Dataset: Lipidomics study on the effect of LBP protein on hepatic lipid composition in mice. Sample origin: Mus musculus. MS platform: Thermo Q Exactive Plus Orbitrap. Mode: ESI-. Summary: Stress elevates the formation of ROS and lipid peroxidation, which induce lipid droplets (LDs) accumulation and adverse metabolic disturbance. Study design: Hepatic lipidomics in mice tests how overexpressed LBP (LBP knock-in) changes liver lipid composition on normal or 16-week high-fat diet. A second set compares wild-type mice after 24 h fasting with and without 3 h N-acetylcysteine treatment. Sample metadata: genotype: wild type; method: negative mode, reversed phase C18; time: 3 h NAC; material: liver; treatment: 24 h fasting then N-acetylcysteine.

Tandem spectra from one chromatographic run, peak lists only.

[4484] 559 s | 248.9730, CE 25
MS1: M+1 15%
ms2 = {248.9112: 1, 248.9729: 100, 249.0332: 1, 249.1490: 1}

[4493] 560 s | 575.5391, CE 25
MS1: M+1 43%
ms2 = {266.2486: 17, 313.8117: 5, 377.7601: 5, 455.6519: 6, 499.5268: 6, 529.5327: 100}

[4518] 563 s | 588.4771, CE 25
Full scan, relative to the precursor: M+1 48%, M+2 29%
ms2 = {124.9796: 37, 128.9938: 43, 291.2406: 38, 303.2346: 39, 552.5001: 100, 588.4686: 51}

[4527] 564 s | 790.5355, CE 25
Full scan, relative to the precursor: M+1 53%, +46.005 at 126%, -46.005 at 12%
ms2 = {255.2328: 60, 267.2328: 43, 281.2484: 100, 303.2326: 62, 307.2636: 25, 327.2327: 58, 329.2481: 88, 355.2647: 34, 730.5409: 55, 790.5386: 91}

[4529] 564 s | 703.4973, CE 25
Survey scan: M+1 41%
ms2 = {145.1252: 35, 279.2318: 60, 301.2139: 100, 308.9120: 34, 323.1787: 32, 603.3387: 32, 648.5881: 36}

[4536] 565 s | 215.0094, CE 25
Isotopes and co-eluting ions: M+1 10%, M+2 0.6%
ms2 = {214.9598: 1, 215.0094: 100, 215.0484: 1, 215.0575: 1, 215.1275: 1}

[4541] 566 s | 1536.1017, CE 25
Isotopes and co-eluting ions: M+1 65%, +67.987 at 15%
ms2 = {255.2327: 44, 279.2352: 6, 281.2488: 6, 285.2585: 19, 301.2083: 8, 301.2445: 6, 303.2334: 7, 329.2487: 83, 452.2788: 8, 764.5235: 100}

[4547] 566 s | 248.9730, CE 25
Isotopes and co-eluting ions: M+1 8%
ms2 = {248.9117: 1, 248.9730: 100, 249.0345: 1, 249.1498: 1}

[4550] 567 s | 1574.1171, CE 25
ms2 = {255.2328: 33, 256.2361: 8, 279.2330: 100, 280.2360: 26, 281.2484: 38, 282.2512: 10, 305.2484: 80, 306.2517: 24, 740.5237: 80, 741.5292: 59}

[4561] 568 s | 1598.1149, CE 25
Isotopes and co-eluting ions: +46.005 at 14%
ms2 = {255.2328: 49, 281.2487: 5, 283.2644: 5, 285.2594: 17, 301.2178: 20, 303.2330: 13, 327.2349: 3, 329.2486: 86, 452.2796: 13, 764.5241: 100}

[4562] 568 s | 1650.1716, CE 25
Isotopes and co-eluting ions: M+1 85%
ms2 = {269.2487: 29, 279.2329: 76, 283.2695: 23, 301.2190: 5, 327.2326: 58, 508.3418: 13, 756.5557: 90, 816.5648: 7, 818.5717: 100, 878.5807: 5}

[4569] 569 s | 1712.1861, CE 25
ms2 = {168.0421: 4, 283.2370: 11, 283.2697: 45, 284.2675: 10, 327.2329: 89, 328.2363: 24, 508.3410: 15, 509.3445: 5, 818.5714: 100, 819.5745: 97}

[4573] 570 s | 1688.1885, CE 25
ms2 = {255.2328: 50, 283.2642: 53, 327.2325: 86, 328.2357: 28, 331.2634: 100, 332.2679: 28, 794.5745: 96, 795.5752: 95, 818.5798: 68, 819.5701: 90}

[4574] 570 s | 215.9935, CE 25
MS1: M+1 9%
ms2 = {144.0083: 2, 215.9933: 100}

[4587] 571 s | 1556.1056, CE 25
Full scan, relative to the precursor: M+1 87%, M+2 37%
ms2 = {80.2785: 2, 259.2427: 7, 303.2328: 100, 418.2726: 4, 436.2834: 15, 722.5135: 68}

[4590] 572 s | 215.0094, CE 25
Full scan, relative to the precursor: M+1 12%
ms2 = {214.9603: 1, 214.9700: 1, 215.0094: 100, 215.0481: 1, 215.0579: 1, 215.1271: 1}

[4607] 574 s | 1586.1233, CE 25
ms2 = {259.2430: 8, 269.2486: 46, 270.2530: 12, 301.2093: 10, 303.2328: 100, 304.2362: 34, 466.2942: 8, 467.2941: 6, 752.5240: 53, 753.5269: 48}

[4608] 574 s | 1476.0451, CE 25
ms2 = {259.2430: 7, 269.2479: 19, 301.2274: 10, 303.2328: 100, 304.2367: 34, 436.2825: 10, 722.5148: 23, 723.5186: 25, 752.5231: 25, 753.5255: 31}

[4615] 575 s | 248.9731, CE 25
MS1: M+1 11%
ms2 = {248.9731: 100, 249.0356: 1, 249.1474: 1}

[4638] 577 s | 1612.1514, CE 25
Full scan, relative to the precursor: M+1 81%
ms2 = {255.2329: 82, 283.2366: 6, 283.2641: 16, 301.2046: 8, 301.2467: 6, 327.2331: 47, 508.3401: 10, 718.5395: 80, 778.5581: 5, 818.5709: 100}

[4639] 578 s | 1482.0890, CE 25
ms2 = {259.2432: 6, 301.2326: 3, 303.2330: 100, 329.2485: 14, 436.2828: 3, 444.2872: 4, 462.3009: 13, 722.5102: 3, 748.5294: 79}

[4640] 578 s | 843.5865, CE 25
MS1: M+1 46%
ms2 = {112.9847: 100, 269.2486: 4, 279.2329: 13, 280.2361: 10, 295.2635: 5, 301.2234: 3, 305.2478: 13, 306.2513: 8, 715.5770: 25, 783.5757: 25}

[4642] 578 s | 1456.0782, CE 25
ms2 = {186.2327: 2, 221.1557: 2, 237.7753: 3, 259.2423: 4, 303.2328: 100, 418.2729: 3, 419.3826: 3, 436.2833: 16, 722.5147: 68, 1153.6343: 3}

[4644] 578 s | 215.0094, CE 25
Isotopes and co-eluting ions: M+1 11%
ms2 = {214.9603: 1, 215.0094: 100, 215.0481: 1, 215.0579: 1, 215.1277: 1}

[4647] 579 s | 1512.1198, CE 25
ms2 = {79.8370: 3, 255.2328: 100, 303.2329: 2, 480.3088: 5, 716.5803: 5, 717.5848: 3, 718.5394: 99, 778.5586: 7}

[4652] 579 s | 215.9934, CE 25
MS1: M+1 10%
ms2 = {144.0082: 2, 215.9933: 100}

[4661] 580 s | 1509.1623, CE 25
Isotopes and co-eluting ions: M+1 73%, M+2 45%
ms2 = {79.5078: 3, 168.0426: 5, 255.2334: 6, 301.2067: 3, 303.2332: 10, 329.2488: 4, 715.5762: 100, 718.5404: 7, 748.5260: 7, 749.5340: 6}

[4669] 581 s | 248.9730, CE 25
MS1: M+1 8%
ms2 = {248.9729: 100, 249.0357: 1, 249.1488: 1}

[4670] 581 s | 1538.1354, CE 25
ms2 = {168.0426: 3, 255.2328: 100, 281.2485: 57, 480.3090: 7, 716.5759: 3, 717.5841: 4, 718.5394: 75, 744.5557: 81, 778.5613: 6, 804.5773: 5}

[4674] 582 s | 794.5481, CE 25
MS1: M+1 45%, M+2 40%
ms2 = {168.0422: 5, 255.2327: 50, 259.2434: 3, 281.2485: 100, 283.2638: 15, 303.2328: 38, 331.2633: 5, 480.3128: 7, 508.3427: 3, 744.5556: 75}

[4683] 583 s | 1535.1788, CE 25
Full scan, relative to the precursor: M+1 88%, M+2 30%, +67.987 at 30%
ms2 = {79.5079: 4, 168.0421: 5, 281.2494: 7, 301.2335: 5, 303.2339: 3, 715.5770: 100, 744.5507: 8, 774.5453: 3, 775.5789: 2}

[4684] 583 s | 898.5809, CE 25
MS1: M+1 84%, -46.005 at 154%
ms2 = {112.9846: 18, 139.0035: 12, 283.2658: 46, 301.2280: 50, 303.2327: 100, 725.4438: 11, 736.5229: 12, 763.6946: 10, 766.5397: 53, 898.5829: 91}

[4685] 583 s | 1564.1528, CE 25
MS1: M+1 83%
ms2 = {82.7275: 4, 255.2328: 32, 281.2484: 78, 480.3091: 5, 744.5552: 100, 804.5764: 6}

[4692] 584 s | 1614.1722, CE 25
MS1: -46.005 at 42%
ms2 = {255.2328: 38, 281.2484: 100, 282.2517: 25, 283.2642: 33, 303.2328: 90, 304.2361: 28, 744.5557: 70, 745.5584: 60, 794.5716: 66, 795.5745: 74}

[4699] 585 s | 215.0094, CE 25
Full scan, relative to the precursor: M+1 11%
ms2 = {214.9598: 1, 215.0093: 100, 215.1286: 1}

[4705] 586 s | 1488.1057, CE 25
ms2 = {269.2483: 35, 270.2528: 9, 279.2330: 100, 279.2664: 6, 280.2363: 37, 301.2294: 20, 466.2910: 7, 728.5240: 47, 729.5286: 45, 939.0102: 5}

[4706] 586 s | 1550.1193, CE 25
ms2 = {140.0109: 7, 283.2368: 15, 283.2696: 59, 284.2671: 14, 327.2329: 100, 328.2364: 34, 480.3093: 19, 481.3127: 6, 790.5397: 85, 791.5432: 92}

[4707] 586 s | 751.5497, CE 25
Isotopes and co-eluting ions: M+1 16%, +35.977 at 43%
ms2 = {255.2326: 9, 283.2634: 17, 303.2330: 100, 304.2363: 52, 329.2488: 40, 330.2525: 46, 464.3139: 9, 465.3159: 14, 691.5485: 14, 751.5465: 94}

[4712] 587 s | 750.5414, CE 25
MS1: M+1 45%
ms2 = {241.2177: 10, 255.2330: 10, 259.2430: 7, 303.2330: 100, 304.2351: 7, 329.2488: 56, 438.3000: 8, 464.3146: 15, 690.5468: 13, 750.5439: 67}

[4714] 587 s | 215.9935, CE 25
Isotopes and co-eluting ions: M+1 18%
ms2 = {144.0082: 2, 172.0042: 1, 215.9931: 100}

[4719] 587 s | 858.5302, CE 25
ms2 = {283.2682: 43, 284.2680: 29, 285.2707: 22, 303.2330: 41, 304.2366: 75, 305.2394: 61, 306.2427: 27, 327.2332: 50, 790.5406: 51, 798.5835: 100}

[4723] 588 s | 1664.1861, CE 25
ms2 = {259.2429: 5, 283.2640: 38, 284.2675: 9, 303.2327: 100, 304.2360: 27, 508.3406: 9, 509.3438: 3, 794.5707: 73, 795.5741: 68, 854.5922: 3}

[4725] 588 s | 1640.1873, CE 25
ms2 = {259.2435: 5, 279.2333: 22, 281.2484: 94, 283.2641: 45, 301.2379: 5, 303.2326: 91, 508.3420: 10, 744.5481: 6, 770.5710: 97, 794.5709: 100}

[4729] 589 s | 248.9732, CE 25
ms2 = {248.9729: 100, 249.0347: 1, 249.1500: 1}

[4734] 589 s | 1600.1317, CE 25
ms2 = {78.9579: 3, 87.8368: 4, 140.0109: 4, 196.0374: 3, 229.1961: 5, 283.2372: 12, 283.2697: 45, 327.2327: 83, 480.3095: 16, 790.5392: 100}

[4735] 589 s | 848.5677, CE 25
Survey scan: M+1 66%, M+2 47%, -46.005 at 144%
ms2 = {152.9949: 10, 255.2325: 46, 281.2484: 100, 301.2150: 6, 391.2259: 9, 452.2784: 6, 716.5239: 68, 758.5247: 6, 796.5883: 4, 848.5665: 83}

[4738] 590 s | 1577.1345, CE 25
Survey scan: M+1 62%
ms2 = {283.2369: 14, 283.2695: 53, 284.2733: 14, 327.2327: 100, 328.2362: 28, 331.2645: 16, 480.3086: 19, 767.5466: 11, 790.5400: 82, 791.5431: 78}

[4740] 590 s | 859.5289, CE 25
ms2 = {283.2692: 34, 284.2732: 20, 304.2372: 11, 305.2412: 9, 327.2333: 53, 328.2363: 48, 480.3064: 9, 481.3147: 9, 791.5435: 100, 799.5801: 18}

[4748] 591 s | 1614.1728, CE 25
ms2 = {255.2327: 27, 281.2486: 82, 283.2645: 28, 303.2331: 78, 480.3109: 4, 508.3428: 8, 744.5558: 99, 794.5713: 100, 804.5755: 5, 854.5905: 4}

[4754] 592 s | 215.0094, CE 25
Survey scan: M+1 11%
ms2 = {214.9606: 1, 215.0093: 100, 215.0486: 1, 215.0582: 1, 215.1275: 1}

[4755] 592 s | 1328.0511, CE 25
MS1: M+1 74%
ms2 = {140.0111: 4, 196.0380: 3, 229.1959: 4, 283.2377: 12, 283.2701: 42, 327.2327: 83, 462.2983: 2, 480.3095: 17, 790.5396: 100}

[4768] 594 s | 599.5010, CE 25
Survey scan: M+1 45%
ms2 = {184.9259: 34, 301.1960: 43, 301.2325: 100, 462.2254: 31}

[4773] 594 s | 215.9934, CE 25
ms2 = {144.0085: 1, 215.9933: 100}

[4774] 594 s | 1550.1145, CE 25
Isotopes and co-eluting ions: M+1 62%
ms2 = {87.8374: 4, 229.1964: 3, 231.3203: 3, 279.2338: 3, 283.2375: 12, 283.2702: 41, 327.2330: 78, 480.3102: 12, 740.5214: 5, 790.5404: 100}

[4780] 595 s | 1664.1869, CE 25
ms2 = {259.2428: 4, 283.2642: 36, 284.2679: 9, 303.2328: 100, 304.2362: 28, 508.3400: 9, 509.3448: 4, 794.5712: 74, 795.5748: 73, 854.5939: 4}

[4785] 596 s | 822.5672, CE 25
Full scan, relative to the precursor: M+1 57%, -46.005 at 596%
ms2 = {196.0376: 4, 259.2426: 7, 279.2323: 11, 283.2636: 41, 303.2331: 100, 304.2362: 4, 330.2484: 4, 536.3383: 7, 770.5653: 12, 822.5674: 56}

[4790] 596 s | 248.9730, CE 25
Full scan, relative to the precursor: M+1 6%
ms2 = {248.9110: 1, 248.9730: 100, 249.0348: 1, 249.1500: 1}

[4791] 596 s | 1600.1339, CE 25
ms2 = {140.0112: 6, 229.1962: 6, 283.2373: 13, 283.2697: 61, 284.2729: 14, 327.2328: 100, 328.2364: 28, 480.3083: 16, 790.5400: 85, 791.5436: 88}

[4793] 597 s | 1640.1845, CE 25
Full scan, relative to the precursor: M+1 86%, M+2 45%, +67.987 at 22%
ms2 = {85.6183: 4, 279.2328: 82, 281.2494: 4, 283.2641: 60, 303.2328: 83, 508.3417: 14, 770.5704: 100, 794.5703: 96, 830.5961: 5, 854.5884: 4}

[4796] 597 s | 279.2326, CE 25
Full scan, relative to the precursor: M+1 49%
ms2 = {198.8110: 2, 279.2328: 100}

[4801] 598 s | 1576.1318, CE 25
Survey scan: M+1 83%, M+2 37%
ms2 = {87.8368: 4, 140.0108: 5, 229.1954: 5, 283.2368: 11, 283.2695: 49, 303.2326: 10, 327.2329: 81, 480.3096: 15, 766.5403: 8, 790.5401: 100}

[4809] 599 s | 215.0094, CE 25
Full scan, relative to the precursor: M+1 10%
ms2 = {214.9598: 1, 215.0094: 100, 215.0576: 1, 215.1274: 1}

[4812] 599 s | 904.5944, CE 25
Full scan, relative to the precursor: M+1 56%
ms2 = {152.9948: 4, 279.2328: 100, 283.2643: 35, 301.2364: 3, 419.2576: 6, 480.3095: 6, 742.5397: 82, 784.5562: 2, 814.5652: 3, 904.5925: 70}

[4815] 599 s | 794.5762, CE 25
ms2 = {168.0426: 4, 224.0683: 3, 259.2424: 7, 283.2642: 43, 303.2329: 100, 508.3398: 9, 734.5612: 2, 794.5695: 31}

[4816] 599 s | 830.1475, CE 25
ms2 = {168.0425: 2, 279.2328: 100, 283.2640: 31, 508.3402: 6, 770.5704: 62}

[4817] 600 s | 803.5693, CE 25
ms2 = {255.2331: 35, 256.2360: 20, 279.2330: 100, 280.2362: 71, 301.2383: 8, 480.3121: 5, 481.3110: 8, 652.6497: 4, 742.5415: 5, 743.5418: 91}

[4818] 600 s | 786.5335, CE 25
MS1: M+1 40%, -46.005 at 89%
ms2 = {78.9580: 14, 152.9953: 38, 279.2326: 37, 281.2484: 21, 283.2646: 100, 415.2311: 12, 419.2570: 70, 437.2666: 25, 699.4977: 88, 786.5381: 34}

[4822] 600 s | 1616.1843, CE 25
ms2 = {85.6181: 4, 279.2328: 91, 283.2640: 30, 508.3404: 6, 770.5703: 100, 830.5925: 6}

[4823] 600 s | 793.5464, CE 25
ms2 = {255.2326: 49, 269.2485: 68, 270.2528: 42, 283.2676: 34, 328.2362: 41, 329.2433: 45, 331.2642: 33, 332.2680: 34, 733.5596: 75, 793.5491: 100}

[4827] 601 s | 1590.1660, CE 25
ms2 = {110.9428: 6, 255.2335: 34, 279.2326: 92, 280.2381: 7, 281.2490: 65, 283.2628: 32, 301.2256: 15, 744.5555: 87, 770.5680: 100, 804.5761: 6}

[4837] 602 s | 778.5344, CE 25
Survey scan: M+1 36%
ms2 = {140.0111: 3, 255.2327: 100, 269.2484: 27, 285.2581: 11, 301.2117: 6, 329.2484: 55, 466.2940: 7, 480.3113: 5, 718.5370: 48, 778.5406: 21}

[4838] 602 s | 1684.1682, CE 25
ms2 = {112.9846: 100, 143.8583: 3, 279.2322: 18, 283.2630: 7, 303.2338: 4, 559.9981: 3, 770.5710: 17, 887.4059: 3, 898.5764: 5, 1086.2888: 3}

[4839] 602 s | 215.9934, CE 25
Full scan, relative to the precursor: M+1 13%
ms2 = {144.0079: 3, 215.9930: 100}

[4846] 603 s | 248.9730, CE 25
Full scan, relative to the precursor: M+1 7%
ms2 = {248.9114: 1, 248.9730: 100, 249.0348: 1}

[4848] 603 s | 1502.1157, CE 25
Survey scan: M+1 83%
ms2 = {79.6130: 2, 140.0110: 2, 255.2328: 39, 281.2484: 100, 452.2787: 5, 716.5242: 73}

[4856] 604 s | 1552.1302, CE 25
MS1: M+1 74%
ms2 = {85.1701: 3, 140.0109: 2, 196.0379: 2, 259.2429: 5, 281.2477: 2, 283.2643: 40, 301.2284: 2, 303.2329: 100, 480.3111: 10, 766.5397: 75}

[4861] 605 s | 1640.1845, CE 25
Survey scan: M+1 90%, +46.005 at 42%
ms2 = {279.2332: 92, 283.2639: 62, 301.2264: 15, 303.2324: 84, 506.1439: 7, 508.3422: 15, 754.3777: 7, 770.5717: 100, 793.6171: 9, 794.5699: 98}

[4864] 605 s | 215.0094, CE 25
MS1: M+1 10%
ms2 = {214.9609: 1, 215.0094: 100, 215.0483: 1, 215.0583: 1, 215.1277: 1}

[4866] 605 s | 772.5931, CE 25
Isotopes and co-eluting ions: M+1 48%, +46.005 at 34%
ms2 = {89.0232: 23, 101.0232: 25, 279.2328: 85, 280.2362: 83, 281.2395: 36, 283.2645: 34, 284.2672: 29, 285.2711: 14, 564.5369: 77, 726.5892: 100}

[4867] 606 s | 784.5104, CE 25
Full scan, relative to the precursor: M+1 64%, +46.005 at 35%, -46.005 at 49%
ms2 = {255.2327: 36, 281.2484: 100, 281.2843: 2, 301.2246: 3, 452.2795: 6, 716.5239: 59}

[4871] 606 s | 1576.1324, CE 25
ms2 = {140.0110: 4, 259.2433: 6, 283.2648: 45, 301.2091: 5, 301.2448: 3, 303.2330: 100, 327.2335: 12, 480.3086: 11, 766.5386: 65, 790.5441: 14}

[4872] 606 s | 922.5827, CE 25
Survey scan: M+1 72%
ms2 = {112.9846: 100, 283.2645: 20, 301.2012: 28, 327.2312: 26, 502.5707: 13, 504.0608: 13, 566.8554: 15, 631.9150: 14, 677.8546: 15, 790.5335: 22}

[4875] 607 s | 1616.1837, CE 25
ms2 = {279.2330: 100, 280.2360: 28, 283.2643: 32, 284.2668: 8, 301.2385: 9, 493.2475: 4, 508.3400: 7, 770.5712: 81, 771.5743: 79, 830.5908: 4}

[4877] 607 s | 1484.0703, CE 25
ms2 = {140.0109: 4, 255.2329: 27, 259.2431: 6, 281.2485: 84, 283.2641: 40, 303.2328: 100, 452.2762: 5, 480.3102: 9, 716.5242: 53, 766.5394: 74}

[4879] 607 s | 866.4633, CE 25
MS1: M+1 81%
ms2 = {141.9592: 11, 196.8933: 15, 283.2656: 26, 301.2175: 14, 303.2329: 21, 546.2314: 22, 806.4180: 50, 806.5933: 16, 848.4605: 21, 866.4625: 100}

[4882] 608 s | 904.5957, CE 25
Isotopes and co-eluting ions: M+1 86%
ms2 = {279.2328: 100, 283.2639: 40, 301.2346: 34, 742.5361: 81, 904.5891: 62}

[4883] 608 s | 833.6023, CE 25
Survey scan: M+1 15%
ms2 = {279.2328: 62, 280.2361: 83, 281.2392: 44, 282.2411: 13, 283.2645: 22, 284.2673: 27, 285.2702: 16, 771.5697: 9, 772.5764: 11, 773.5808: 100}

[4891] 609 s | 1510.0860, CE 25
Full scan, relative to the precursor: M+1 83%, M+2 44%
ms2 = {196.0373: 4, 279.2325: 10, 281.2485: 100, 283.2642: 34, 301.2243: 5, 303.2328: 88, 478.2935: 5, 480.3073: 10, 742.5395: 51, 766.5398: 62}

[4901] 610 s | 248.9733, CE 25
ms2 = {248.9730: 100, 249.0360: 1, 249.1156: 1, 249.1495: 1}

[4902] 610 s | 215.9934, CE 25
ms2 = {144.0081: 2, 215.9932: 100}

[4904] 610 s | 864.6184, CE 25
ms2 = {96.9590: 14, 229.1961: 3, 283.2422: 33, 301.2059: 3, 301.2390: 3, 327.2329: 87, 405.2765: 3, 476.3496: 6, 494.3618: 28, 804.5919: 100}

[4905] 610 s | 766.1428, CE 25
ms2 = {140.0111: 3, 196.0374: 2, 259.2430: 7, 283.2641: 42, 303.2327: 100, 480.3093: 9}

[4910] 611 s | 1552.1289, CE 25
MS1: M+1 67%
ms2 = {85.1702: 3, 140.0111: 3, 196.0371: 2, 259.2431: 6, 283.2640: 40, 303.2328: 100, 480.3088: 10, 766.5395: 79}

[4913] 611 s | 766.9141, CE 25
ms2 = {140.0110: 4, 196.0373: 3, 259.2430: 7, 283.2642: 42, 284.2677: 3, 303.2328: 100, 304.2363: 9, 480.3098: 9}

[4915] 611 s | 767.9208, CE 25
ms2 = {140.0110: 6, 259.2428: 7, 260.2466: 6, 283.2640: 46, 284.2676: 33, 303.2328: 100, 304.2361: 90, 305.2385: 5, 480.3109: 8, 481.3132: 9}

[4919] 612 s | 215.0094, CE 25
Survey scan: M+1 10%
ms2 = {214.9599: 1, 215.0093: 100, 215.1271: 1}

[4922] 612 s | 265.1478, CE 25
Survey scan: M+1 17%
ms2 = {96.9591: 6, 265.1478: 100}

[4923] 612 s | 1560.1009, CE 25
ms2 = {283.2641: 67, 284.2686: 21, 303.2327: 100, 304.2364: 35, 329.2486: 72, 330.2521: 24, 766.5406: 46, 767.5424: 42, 792.5566: 42, 793.5589: 45}

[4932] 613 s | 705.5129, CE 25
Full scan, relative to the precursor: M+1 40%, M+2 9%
ms2 = {117.0352: 6, 118.9003: 3, 279.2328: 100, 280.2352: 5, 301.1988: 5, 301.2347: 8, 328.1696: 3, 393.1302: 3, 397.2764: 6, 647.9141: 4}

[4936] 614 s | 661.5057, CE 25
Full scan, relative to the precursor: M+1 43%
ms2 = {110.9413: 22, 160.0974: 22, 174.8641: 22, 187.0077: 21, 255.2332: 24, 301.2034: 23, 301.2346: 39, 430.4480: 20, 615.5569: 100, 651.3267: 22}
